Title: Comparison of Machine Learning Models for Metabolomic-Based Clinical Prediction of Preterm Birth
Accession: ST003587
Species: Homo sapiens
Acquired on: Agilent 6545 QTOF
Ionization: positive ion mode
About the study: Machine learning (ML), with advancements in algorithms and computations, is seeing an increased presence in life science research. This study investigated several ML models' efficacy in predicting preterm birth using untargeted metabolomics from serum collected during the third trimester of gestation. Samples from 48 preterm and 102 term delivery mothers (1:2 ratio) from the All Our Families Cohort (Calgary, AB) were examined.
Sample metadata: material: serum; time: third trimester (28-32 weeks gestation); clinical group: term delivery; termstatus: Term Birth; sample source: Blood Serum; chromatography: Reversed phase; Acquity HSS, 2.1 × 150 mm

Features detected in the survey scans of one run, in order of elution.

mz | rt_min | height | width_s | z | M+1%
323.079 | 7.36 | 8.3e2 | 4 | - | -
355.210 | 7.36 | 8.9e2 | 3 | - | -
337.198 | 7.36 | 6.5e2 | 9 | - | -
90.507 | 7.37 | 2.4e3 | 65 | - | -
391.207 | 7.37 | 1.3e3 | 4 | 1 | 30
159.554 | 7.37 | 1.2e3 | 4 | 2 | 28
271.049 | 7.37 | 1.0e3 | 3 | - | -
216.097 | 7.37 | 1.0e3 | 3 | - | -
210.080 | 7.37 | 9.4e2 | 3 | - | -
169.053 | 7.37 | 9.3e2 | 3 | - | -
521.325 | 7.37 | 9.3e2 | 5 | - | -
206.089 | 7.37 | 7.2e2 | 3 | - | -
226.052 | 7.37 | 4.9e2 | 2 | - | -
311.182 | 7.37 | 2.4e3 | 5 | - | -
390.250 | 7.37 | 1.1e3 | 5 | - | -
199.180 | 7.37 | 1.0e3 | 3 | - | -
221.162 | 7.37 | 6.8e2 | 4 | - | -
337.161 | 7.38 | 3.2e3 | 5 | 1 | 14
91.505 | 7.38 | 1.3e3 | 9 | - | -
243.055 | 7.38 | 9.8e2 | 3 | - | -
355.142 | 7.38 | 7.0e2 | 2 | - | -
296.255 | 7.38 | 7.2e2 | 5 | - | -
158.154 | 7.38 | 6.6e2 | 3 | - | -
87.044 | 7.40 | 5.6e2 | 3 | - | -
565.353 | 7.40 | 5.5e2 | 10 | - | -
387.204 | 7.40 | 5.1e2 | 5 | - | -
205.143 | 7.40 | 9.1e2 | 3 | - | -
402.169 | 7.40 | 5.6e2 | 1 | - | -
332.182 | 7.41 | 2.5e3 | 3 | - | -
170.083 | 7.41 | 2.4e3 | 9 | - | -
233.113 | 7.41 | 1.1e3 | 6 | - | -
231.125 | 7.41 | 5.6e2 | 3 | - | -
313.096 | 7.41 | 9.0e2 | 9 | - | -
315.161 | 7.41 | 5.9e2 | 6 | - | -
307.102 | 7.41 | 5.9e2 | 7 | - | -
309.128 | 7.42 | 2.8e3 | 8 | - | -
357.192 | 7.42 | 1.1e3 | 4 | 2 | 42
299.146 | 7.42 | 6.5e2 | 8 | - | -
367.171 | 7.42 | 1.8e3 | 5 | 1 | 20
376.183 | 7.42 | 6.8e2 | 5 | - | -
367.125 | 7.42 | 6.7e2 | 4 | - | -
359.183 | 7.42 | 6.7e2 | 9 | - | -
623.229 | 7.42 | 6.6e2 | 5 | - | -
128.115 | 7.42 | 5.8e2 | 8 | - | -
183.069 | 7.43 | 1.5e3 | 5 | - | -
243.941 | 7.43 | 1.2e3 | 4 | - | -
482.738 | 7.43 | 1.2e3 | 4 | 2 | 65
369.188 | 7.43 | 1.0e3 | 9 | 2 | 37
606.238 | 7.43 | 8.6e2 | 5 | - | -
410.069 | 7.43 | 4.8e2 | 5 | - | -
240.129 | 7.43 | 2.7e3 | 5 | - | -
188.000 | 7.43 | 2.6e3 | 7 | - | -
248.117 | 7.43 | 2.5e3 | 4 | 2 | 31
355.194 | 7.43 | 2.1e3 | 4 | 2 | 42
405.078 | 7.43 | 1.9e3 | 6 | - | -
475.256 | 7.43 | 1.6e3 | 4 | - | -
456.283 | 7.43 | 1.4e3 | 3 | 2 | 50
366.181 | 7.43 | 1.1e3 | 5 | 2 | 35
223.048 | 7.43 | 1.1e3 | 4 | - | -
140.068 | 7.43 | 8.8e2 | 11 | - | -
511.233 | 7.43 | 8.5e2 | 4 | - | -
260.931 | 7.43 | 8.0e2 | 4 | - | -
145.122 | 7.43 | 7.7e2 | 4 | - | -
226.951 | 7.43 | 6.2e2 | 5 | - | -
259.136 | 7.43 | 5.2e2 | 4 | - | -
107.966 | 7.44 | 3.6e3 | 5 | - | -
230.144 | 7.44 | 3.0e3 | 5 | 2 | 36
388.088 | 7.44 | 2.8e3 | 5 | 1 | 13
371.097 | 7.44 | 2.7e3 | 5 | - | -
356.194 | 7.44 | 1.8e3 | 4 | 2 | 43
109.101 | 7.44 | 1.7e3 | 7 | - | -
365.124 | 7.44 | 1.6e3 | 4 | 1 | 15
512.203 | 7.44 | 1.5e3 | 5 | 1 | 26
325.092 | 7.44 | 1.3e3 | 6 | - | -
319.082 | 7.44 | 1.1e3 | 6 | - | -
373.663 | 7.44 | 1.1e3 | 5 | 2 | 69
488.225 | 7.44 | 8.7e2 | 4 | - | -
351.210 | 7.44 | 6.7e2 | 7 | - | -
574.173 | 7.44 | 6.3e2 | 5 | - | -
453.207 | 7.44 | 6.3e2 | 5 | - | -
473.065 | 7.44 | 6.1e2 | 4 | - | -
277.920 | 7.44 | 6.1e2 | 4 | - | -
525.254 | 7.44 | 5.7e2 | 4 | - | -
283.129 | 7.44 | 5.7e2 | 6 | - | -
90.976 | 7.44 | 5.6e2 | 9 | - | -
245.620 | 7.44 | 5.5e2 | 5 | - | -
231.143 | 7.44 | 5.5e2 | 5 | - | -
179.069 | 7.44 | 5.4e2 | 7 | - | -
505.284 | 7.44 | 5.0e2 | 4 | - | -
190.000 | 7.45 | 1.9e3 | 5 | - | -
57.069 | 7.45 | 1.9e3 | 9 | - | -
350.219 | 7.45 | 1.7e3 | 3 | 2 | 36
364.116 | 7.45 | 8.4e2 | 7 | - | -
321.084 | 7.45 | 8.3e2 | 5 | - | -
456.074 | 7.45 | 7.7e2 | 4 | - | -
589.249 | 7.45 | 6.8e2 | 5 | - | -
305.911 | 7.45 | 5.5e2 | 4 | - | -
393.079 | 7.45 | 5.2e2 | 5 | - | -
207.174 | 7.45 | 5.1e2 | 3 | - | -
349.156 | 7.45 | 1.9e3 | 6 | 1 | 20
257.106 | 7.45 | 1.3e3 | 6 | - | -
240.630 | 7.45 | 7.9e2 | 5 | - | -
191.996 | 7.45 | 6.9e2 | 6 | - | -
401.219 | 7.45 | 6.3e2 | 5 | - | -
361.127 | 7.45 | 5.1e2 | 5 | - | -
326.117 | 7.45 | 5.1e2 | 5 | - | -
463.267 | 7.45 | 4.7e2 | 4 | - | -
276.156 | 7.46 | 2.7e3 | 4 | - | -
151.567 | 7.46 | 5.5e2 | 9 | - | -
279.075 | 7.46 | 5.2e2 | 4 | - | -
245.114 | 7.47 | 1.8e3 | 4 | - | -
409.182 | 7.47 | 5.2e2 | 7 | - | -
86.517 | 7.47 | 4.8e2 | 10 | - | -
257.172 | 7.47 | 4.8e2 | 4 | - | -
175.080 | 7.47 | 1.1e3 | 10 | - | -
521.327 | 7.47 | 7.8e2 | 3 | - | -
369.223 | 7.47 | 6.3e2 | 3 | - | -
350.163 | 7.47 | 4.8e2 | 2 | - | -
290.268 | 7.48 | 9.0e2 | 4 | - | -
361.197 | 7.48 | 8.3e2 | 10 | - | -
185.154 | 7.48 | 7.8e2 | 5 | - | -
280.188 | 7.48 | 6.4e2 | 3 | - | -
304.150 | 7.48 | 5.2e2 | 8 | - | -
172.028 | 7.48 | 2.5e3 | 9 | - | -
313.197 | 7.48 | 1.5e3 | 6 | - | -
318.075 | 7.48 | 1.5e3 | 10 | - | -
392.728 | 7.48 | 1.0e3 | 3 | 2 | 50
150.072 | 7.49 | 3.0e3 | 9 | - | -
310.200 | 7.49 | 8.6e2 | 4 | - | -
255.156 | 7.49 | 6.0e2 | 6 | - | -
170.584 | 7.49 | 5.8e2 | 8 | - | -
235.130 | 7.50 | 1.0e3 | 12 | - | -
129.057 | 7.50 | 7.0e2 | 9 | - | -
289.139 | 7.50 | 5.6e2 | 5 | - | -
211.169 | 7.50 | 4.8e2 | 5 | - | -
303.155 | 7.50 | 1.2e3 | 4 | - | -
365.156 | 7.50 | 9.8e2 | 4 | - | -
315.177 | 7.50 | 8.1e2 | 6 | - | -
112.991 | 7.50 | 7.5e2 | 9 | - | -
385.182 | 7.50 | 6.5e2 | 9 | - | -
293.135 | 7.51 | 1.6e3 | 5 | - | -
259.130 | 7.51 | 6.9e2 | 5 | - | -
365.192 | 7.51 | 4.9e2 | 20 | - | -
263.161 | 7.51 | 3.0e3 | 4 | 1 | 14
293.171 | 7.51 | 1.5e3 | 8 | - | -
311.145 | 7.51 | 1.1e3 | 4 | - | -
359.203 | 7.51 | 8.1e2 | 8 | - | -
221.114 | 7.51 | 4.9e2 | 4 | - | -
261.145 | 7.52 | 1.0e3 | 8 | - | -
403.229 | 7.52 | 7.2e2 | 8 | - | -
211.131 | 7.53 | 1.6e3 | 4 | - | -
233.106 | 7.53 | 1.9e3 | 3 | 1 | 18
163.112 | 7.53 | 1.4e3 | 3 | - | -
295.187 | 7.53 | 8.8e2 | 6 | - | -
139.112 | 7.53 | 6.9e2 | 3 | - | -
179.104 | 7.54 | 6.4e2 | 4 | - | -
437.788 | 7.55 | 5.2e2 | 11 | - | -
309.145 | 7.55 | 1.4e3 | 5 | 1 | 23
594.358 | 7.56 | 7.4e2 | 9 | - | -
288.252 | 7.56 | 7.1e2 | 3 | - | -
440.266 | 7.56 | 2.7e3 | 10 | 2 | 55
506.305 | 7.56 | 2.1e3 | 9 | 2 | 57
484.794 | 7.56 | 1.2e3 | 10 | 2 | 38
206.151 | 7.56 | 1.2e3 | 4 | - | -
102.092 | 7.56 | 5.5e2 | 3 | - | -
407.261 | 7.56 | 5.4e2 | 9 | - | -
813.516 | 7.56 | 5.3e2 | 10 | - | -
272.258 | 7.56 | 5.2e2 | 4 | - | -
462.780 | 7.57 | 1.4e3 | 9 | 2 | 39
769.490 | 7.57 | 7.5e2 | 10 | - | -
451.288 | 7.57 | 6.9e2 | 8 | - | -
572.846 | 7.57 | 6.2e2 | 9 | - | -
393.187 | 7.57 | 5.3e2 | 5 | - | -
418.252 | 7.57 | 2.6e3 | 9 | - | -
681.437 | 7.57 | 1.3e3 | 8 | - | -
374.226 | 7.57 | 1.2e3 | 10 | 2 | 45
441.268 | 7.57 | 6.0e2 | 9 | - | -
503.827 | 7.57 | 4.8e2 | 9 | - | -
481.814 | 7.57 | 4.8e2 | 8 | - | -
396.240 | 7.58 | 2.2e3 | 8 | 2 | 42
528.318 | 7.58 | 1.6e3 | 9 | 2 | 56
616.370 | 7.58 | 5.6e2 | 8 | 2 | 67
507.308 | 7.58 | 5.0e2 | 8 | - | -
462.279 | 7.58 | 2.8e3 | 9 | - | -
484.292 | 7.58 | 2.4e3 | 10 | - | -
550.331 | 7.58 | 1.4e3 | 9 | 2 | 53
572.344 | 7.58 | 1.0e3 | 9 | - | -
219.135 | 7.58 | 7.4e2 | 7 | - | -
429.274 | 7.58 | 5.4e2 | 9 | - | -
725.463 | 7.59 | 1.1e3 | 10 | 1 | 35
637.411 | 7.59 | 1.0e3 | 10 | 1 | 41
329.157 | 7.59 | 6.3e2 | 5 | - | -
418.754 | 7.59 | 1.1e3 | 9 | 2 | 35
594.859 | 7.59 | 5.9e2 | 8 | - | -
408.206 | 7.59 | 5.8e2 | 7 | - | -
473.301 | 7.59 | 5.1e2 | 9 | - | -
239.125 | 7.60 | 1.6e3 | 5 | - | -
302.214 | 7.60 | 1.2e3 | 3 | - | -
136.059 | 7.60 | 7.9e2 | 3 | - | -
593.385 | 7.60 | 6.7e2 | 9 | - | -
405.250 | 7.61 | 1.2e3 | 3 | 1 | 27
230.248 | 7.61 | 1.1e3 | 5 | - | -
407.203 | 7.61 | 3.6e3 | 6 | - | -
332.182 | 7.62 | 9.4e2 | 4 | - | -
239.162 | 7.62 | 5.8e2 | 5 | - | -
148.562 | 7.62 | 5.1e2 | 4 | - | -
289.177 | 7.62 | 1.3e3 | 4 | - | -
281.135 | 7.63 | 1.6e3 | 7 | 1 | 18
367.171 | 7.64 | 8.1e2 | 6 | - | -
185.153 | 7.64 | 5.2e2 | 4 | - | -
409.218 | 7.64 | 2.4e3 | 4 | 1 | 23
335.182 | 7.65 | 2.7e3 | 4 | 1 | 18
447.255 | 7.65 | 5.6e2 | 18 | - | -
288.289 | 7.66 | 6.8e2 | 4 | - | -
172.169 | 7.66 | 8.5e2 | 5 | - | -
513.295 | 7.66 | 5.2e2 | 9 | - | -
286.143 | 7.67 | 2.0e3 | 3 | - | -
249.109 | 7.67 | 6.2e2 | 4 | - | -
302.268 | 7.67 | 1.2e3 | 4 | - | -
98.097 | 7.68 | 3.3e3 | 4 | 1 | 10
198.148 | 7.68 | 5.6e2 | 4 | - | -
277.140 | 7.68 | 1.3e3 | 5 | - | -
81.520 | 7.68 | 9.7e2 | 26 | - | -
182.576 | 7.69 | 7.2e2 | 3 | - | -
198.185 | 7.69 | 6.3e2 | 4 | - | -
315.215 | 7.69 | 6.1e2 | 8 | - | -
268.187 | 7.69 | 2.1e3 | 8 | - | -
491.281 | 7.69 | 6.4e2 | 14 | - | -
203.104 | 7.70 | 2.2e3 | 4 | - | -
285.169 | 7.70 | 1.7e3 | 4 | - | -
267.157 | 7.70 | 1.2e3 | 5 | - | -
206.117 | 7.70 | 8.2e2 | 3 | - | -
469.268 | 7.70 | 6.3e2 | 12 | - | -
289.141 | 7.71 | 1.2e3 | 4 | - | -
181.122 | 7.71 | 1.0e3 | 4 | - | -
89.507 | 7.71 | 2.0e3 | 75 | - | -
229.199 | 7.71 | 7.2e2 | 8 | - | -
343.294 | 7.71 | 6.1e2 | 4 | - | -
285.257 | 7.72 | 3.4e3 | 3 | 1 | 18
519.291 | 7.72 | 9.1e2 | 4 | 1 | 25
316.187 | 7.72 | 4.9e2 | 7 | - | -
253.140 | 7.72 | 1.1e3 | 4 | - | -
425.242 | 7.72 | 5.7e2 | 13 | - | -
541.273 | 7.72 | 4.9e2 | 4 | - | -
279.156 | 7.73 | 2.0e3 | 6 | - | -
297.130 | 7.73 | 1.4e3 | 4 | - | -
68.993 | 7.73 | 1.3e3 | 28 | - | -
263.125 | 7.73 | 6.1e2 | 8 | - | -
231.063 | 7.73 | 5.8e2 | 3 | - | -
229.264 | 7.73 | 2.9e3 | 5 | 1 | 14
407.202 | 7.74 | 2.5e3 | 7 | 1 | 21
423.197 | 7.74 | 8.4e2 | 7 | - | -
208.134 | 7.74 | 3.4e3 | 4 | - | -
237.146 | 7.75 | 1.5e3 | 8 | - | -
289.200 | 7.75 | 7.9e2 | 4 | - | -
333.165 | 7.75 | 5.1e2 | 10 | - | -
180.101 | 7.76 | 7.3e2 | 4 | - | -
329.194 | 7.76 | 6.8e2 | 4 | - | -
304.284 | 7.77 | 2.8e3 | 3 | 1 | 18
363.212 | 7.78 | 6.5e2 | 6 | - | -
255.167 | 7.79 | 1.8e3 | 4 | - | -
289.103 | 7.79 | 1.1e3 | 3 | - | -
132.004 | 7.81 | 1.6e3 | 86 | - | -
283.151 | 7.82 | 2.0e3 | 4 | - | -
172.169 | 7.82 | 1.8e3 | 4 | - | -
235.130 | 7.82 | 1.1e3 | 5 | - | -
313.161 | 7.83 | 1.1e3 | 4 | - | -
208.065 | 7.83 | 4.8e2 | 4 | - | -
281.172 | 7.84 | 1.3e3 | 8 | - | -
242.284 | 7.84 | 5.7e2 | 4 | - | -
405.187 | 7.84 | 5.0e2 | 4 | - | -
347.217 | 7.84 | 4.8e2 | 13 | - | -
359.182 | 7.84 | 9.7e2 | 9 | - | -
252.229 | 7.84 | 7.4e2 | 5 | - | -
313.197 | 7.84 | 4.8e2 | 5 | - | -
119.067 | 7.85 | 6.8e2 | 3 | - | -
253.177 | 7.85 | 3.3e3 | 4 | 1 | 17
251.124 | 7.85 | 2.0e3 | 5 | 1 | 13
250.114 | 7.85 | 8.6e2 | 9 | - | -
139.581 | 7.85 | 5.4e2 | 3 | - | -
459.486 | 7.85 | 5.0e2 | 3 | - | -
180.136 | 7.86 | 2.0e3 | 4 | - | -
209.114 | 7.86 | 9.7e2 | 10 | - | -
667.418 | 7.86 | 5.4e2 | 14 | - | -
109.101 | 7.86 | 4.8e2 | 6 | - | -
247.166 | 7.87 | 1.3e3 | 4 | - | -
393.186 | 7.87 | 5.4e2 | 4 | - | -
293.135 | 7.87 | 6.8e2 | 7 | - | -
200.164 | 7.87 | 6.0e2 | 4 | - | -
304.284 | 7.88 | 2.4e3 | 4 | 1 | 19
369.225 | 7.88 | 6.7e2 | 7 | - | -
411.197 | 7.88 | 6.0e2 | 5 | - | -
601.365 | 7.88 | 1.1e3 | 9 | - | -
381.187 | 7.88 | 8.1e2 | 5 | - | -
492.316 | 7.88 | 6.2e2 | 12 | - | -
377.192 | 7.88 | 5.1e2 | 8 | - | -
623.389 | 7.89 | 9.5e2 | 11 | - | -
223.063 | 7.89 | 8.2e2 | 3 | - | -
535.336 | 7.89 | 2.3e3 | 11 | 1 | 25
579.362 | 7.89 | 1.5e3 | 11 | - | -
579.853 | 7.89 | 8.1e2 | 10 | - | -
557.841 | 7.90 | 9.2e2 | 11 | 2 | 39
404.269 | 7.90 | 7.3e2 | 10 | - | -
601.866 | 7.90 | 6.7e2 | 10 | - | -
322.200 | 7.91 | 1.7e3 | 4 | 1 | 18
227.164 | 7.91 | 6.5e2 | 4 | - | -
162.578 | 7.91 | 6.4e2 | 3 | - | -
583.253 | 7.91 | 6.2e2 | 4 | - | -
344.183 | 7.91 | 4.9e2 | 4 | - | -
557.339 | 7.92 | 1.7e3 | 10 | - | -
341.192 | 7.92 | 6.0e2 | 4 | - | -
480.308 | 7.92 | 5.1e2 | 11 | - | -
489.171 | 7.92 | 4.8e2 | 7 | - | -
295.151 | 7.92 | 1.4e3 | 4 | - | -
357.167 | 7.92 | 5.6e2 | 5 | - | -
491.311 | 7.93 | 3.0e3 | 11 | - | -
513.313 | 7.93 | 2.0e3 | 11 | 1 | 21
226.119 | 7.93 | 5.4e2 | 5 | - | -
535.827 | 7.93 | 1.2e3 | 10 | - | -
315.213 | 7.94 | 1.3e3 | 5 | - | -
309.166 | 7.94 | 1.1e3 | 5 | - | -
513.814 | 7.94 | 1.1e3 | 12 | - | -
491.801 | 7.94 | 1.1e3 | 11 | - | -
448.293 | 7.94 | 8.4e2 | 9 | - | -
171.027 | 7.94 | 8.3e2 | 4 | - | -
319.989 | 7.94 | 8.3e2 | 4 | - | -
335.974 | 7.94 | 4.9e2 | 3 | - | -
633.254 | 7.94 | 4.7e2 | 3 | - | -
302.999 | 7.95 | 2.3e3 | 4 | 1 | 16
175.024 | 7.95 | 9.9e2 | 4 | - | -
150.016 | 7.95 | 2.7e3 | 4 | - | -
347.040 | 7.95 | 2.6e3 | 2 | 2 | 38
413.135 | 7.95 | 1.6e3 | 9 | - | -
129.001 | 7.95 | 1.6e3 | 4 | - | -
459.068 | 7.95 | 1.3e3 | 4 | 1 | 26
162.039 | 7.95 | 1.1e3 | 5 | - | -
150.513 | 7.95 | 1.0e3 | 4 | - | -
180.012 | 7.95 | 9.7e2 | 4 | - | -
456.059 | 7.95 | 5.3e2 | 2 | - | -
90.976 | 7.95 | 5.0e2 | 14 | - | -
219.047 | 7.96 | 2.8e3 | 4 | 1 | 16
179.013 | 7.96 | 2.1e3 | 4 | 2 | 29
178.014 | 7.96 | 2.0e3 | 5 | 2 | 20
180.963 | 7.96 | 2.0e3 | 4 | - | -
359.239 | 7.96 | 1.1e3 | 9 | - | -
259.533 | 7.96 | 8.7e2 | 3 | - | -
239.020 | 7.96 | 8.4e2 | 2 | - | -
236.073 | 7.96 | 7.5e2 | 5 | - | -
266.520 | 7.96 | 5.3e2 | 2 | - | -
309.015 | 7.96 | 5.2e2 | 3 | - | -
324.250 | 7.96 | 4.9e2 | 3 | - | -
469.287 | 7.96 | 2.4e3 | 12 | 2 | 43
158.519 | 7.96 | 1.5e3 | 4 | 2 | 25
249.109 | 7.96 | 9.7e2 | 4 | - | -
339.177 | 7.96 | 9.1e2 | 11 | - | -
125.006 | 7.96 | 5.6e2 | 4 | - | -
147.031 | 7.97 | 9.9e2 | 121 | - | -
289.177 | 7.98 | 8.2e2 | 4 | - | -
385.220 | 7.98 | 1.8e3 | 3 | 1 | 29
367.211 | 7.98 | 1.4e3 | 4 | - | -
436.282 | 7.98 | 4.8e2 | 11 | - | -
425.260 | 7.99 | 1.7e3 | 10 | - | -
250.060 | 7.99 | 1.1e3 | 4 | - | -
212.088 | 7.99 | 9.1e2 | 4 | - | -
225.195 | 7.99 | 6.2e2 | 3 | - | -
379.208 | 7.99 | 5.6e2 | 6 | - | -
447.775 | 7.99 | 9.4e2 | 11 | - | -
172.169 | 8.00 | 3.5e3 | 4 | 1 | 11
249.205 | 8.00 | 6.1e2 | 5 | - | -
286.273 | 8.01 | 2.2e3 | 4 | 1 | 26
205.119 | 8.01 | 1.2e3 | 4 | - | -
294.203 | 8.01 | 1.1e3 | 3 | - | -
425.762 | 8.01 | 8.4e2 | 10 | 2 | 36
299.122 | 8.01 | 6.1e2 | 4 | - | -
251.162 | 8.01 | 5.7e2 | 16 | - | -
403.749 | 8.02 | 5.8e2 | 12 | - | -
783.505 | 8.02 | 5.0e2 | 9 | - | -
255.158 | 8.03 | 2.2e3 | 4 | 1 | 15
333.165 | 8.03 | 5.1e2 | 8 | - | -
188.083 | 8.03 | 5.5e2 | 5 | - | -
273.145 | 8.03 | 4.9e2 | 7 | - | -
265.104 | 8.04 | 1.1e3 | 4 | - | -
241.169 | 8.04 | 6.1e2 | 4 | - | -
739.479 | 8.04 | 5.2e2 | 10 | - | -
381.233 | 8.05 | 8.0e2 | 11 | - | -
225.148 | 8.05 | 7.2e2 | 4 | - | -
520.303 | 8.05 | 4.9e2 | 12 | - | -
249.145 | 8.06 | 2.1e3 | 9 | - | -
498.289 | 8.06 | 5.7e2 | 11 | - | -
369.186 | 8.06 | 5.2e2 | 10 | - | -
274.273 | 8.06 | 5.1e2 | 7 | - | -
247.130 | 8.06 | 1.5e3 | 5 | - | -
272.258 | 8.07 | 1.6e3 | 4 | 1 | 21
289.140 | 8.08 | 2.2e3 | 4 | 1 | 18
332.182 | 8.08 | 9.1e2 | 4 | - | -
223.130 | 8.08 | 7.3e2 | 7 | - | -
695.453 | 8.08 | 5.7e2 | 7 | - | -
345.203 | 8.09 | 1.0e3 | 24 | - | -
261.109 | 8.09 | 9.7e2 | 4 | - | -
84.959 | 8.10 | 1.7e3 | 131 | - | -
